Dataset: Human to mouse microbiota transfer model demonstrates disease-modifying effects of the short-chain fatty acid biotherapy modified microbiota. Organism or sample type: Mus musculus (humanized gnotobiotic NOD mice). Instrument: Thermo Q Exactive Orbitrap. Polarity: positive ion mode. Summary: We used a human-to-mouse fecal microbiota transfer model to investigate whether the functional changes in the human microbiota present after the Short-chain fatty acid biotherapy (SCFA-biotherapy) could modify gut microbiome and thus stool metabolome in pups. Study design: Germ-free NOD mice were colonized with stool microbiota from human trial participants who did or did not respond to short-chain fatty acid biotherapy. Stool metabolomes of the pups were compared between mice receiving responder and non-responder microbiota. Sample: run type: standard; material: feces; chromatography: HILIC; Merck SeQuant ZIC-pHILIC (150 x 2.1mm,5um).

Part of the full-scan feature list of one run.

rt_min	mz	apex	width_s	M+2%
7.97	307.2137	8.3e4	23	-
7.97	338.3421	7.8e4	10	-
8.00	312.8925	9.1e4	24	-
8.04	157.0864	1.8e5	21	-
8.05	127.0617	2.5e5	13	-
8.05	238.1806	7.6e4	16	-
8.07	193.0954	3.4e5	28	-
8.07	348.2576	8.7e4	8	-
8.07	130.1229	8.6e4	13	-
8.07	141.0662	7.4e4	6	-
8.08	212.0683	1.5e5	19	-
8.08	393.3126	1.0e5	21	-
8.08	159.1497	9.5e4	48	-
8.08	207.0110	8.6e4	17	-
8.08	326.2813	7.9e4	6	-
8.10	174.1130	1.4e5	70	-
8.10	219.1750	1.2e5	29	-
8.10	128.1073	1.1e5	12	-
8.10	286.0232	1.0e5	9	-
8.10	208.1339	7.8e4	48	-
8.11	212.1291	3.2e5	6	-
8.11	340.3283	2.4e5	8	-
8.11	233.0027	1.7e5	14	-
8.11	232.1699	1.6e5	40	-
8.11	167.0815	1.5e5	7	-
8.11	262.1441	1.4e5	41	-
8.11	246.9974	1.3e5	15	-
8.11	453.4490	1.1e5	15	-
8.11	440.9865	9.4e4	16	-
8.11	259.1672	8.8e4	34	-
8.11	185.0929	8.4e4	15	-
8.11	212.1759	8.0e4	47	-
8.13	333.1062	1.4e5	9	-
8.13	400.9679	1.1e5	16	-
8.13	422.1094	1.0e5	17	-
8.13	105.0741	8.4e4	15	-
8.14	226.9948	4.1e5	15	-
8.14	88.0757	2.3e5	26	-
8.14	156.1023	2.1e5	78	-
8.14	439.0710	2.0e5	13	-
